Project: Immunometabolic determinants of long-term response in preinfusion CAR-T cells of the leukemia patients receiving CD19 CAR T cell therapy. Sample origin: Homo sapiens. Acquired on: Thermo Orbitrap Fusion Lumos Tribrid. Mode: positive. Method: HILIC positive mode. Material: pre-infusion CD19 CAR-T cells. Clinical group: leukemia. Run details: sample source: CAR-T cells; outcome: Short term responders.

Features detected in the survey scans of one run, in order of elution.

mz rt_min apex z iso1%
101.035 0.04 9.1e5 - -
124.083 0.04 8.5e5 - -
102.091 0.04 8.2e5 - -
114.066 0.04 7.6e5 - -
180.124 0.04 1.8e5 - -
80.049 0.05 7.2e5 - -
170.118 0.05 6.3e5 - -
228.232 0.05 4.6e5 - -
196.133 0.05 2.9e5 - -
169.170 0.05 1.9e5 - -
186.113 0.05 1.8e5 - -
226.180 0.05 9.5e5 - -
137.082 0.05 8.1e5 - -
338.342 0.05 7.5e5 1 23
176.093 0.05 6.0e5 - -
132.102 0.05 5.9e5 - -
125.084 0.05 4.9e5 - -
86.084 0.05 4.7e5 - -
231.135 0.05 4.0e5 - -
269.100 0.05 3.1e5 - -
200.093 0.05 2.9e5 - -
215.104 0.05 2.7e5 - -
189.114 0.05 2.6e5 - -
276.196 0.05 2.6e5 - -
206.140 0.05 2.5e5 - -
141.091 0.05 2.5e5 - -
290.160 0.05 2.4e5 - -
206.104 0.05 2.1e5 - -
177.077 0.05 2.1e5 - -
162.103 0.05 1.8e5 - -
219.136 0.05 1.8e5 - -
230.140 0.05 1.7e5 - -
244.155 0.05 1.6e5 - -
182.154 0.05 1.5e5 - -
244.131 0.05 1.5e5 - -
191.129 0.05 1.5e5 - -
295.190 0.05 1.4e5 - -
275.095 0.05 1.4e5 - -
209.117 0.05 1.3e5 - -
306.191 0.05 1.2e5 - -
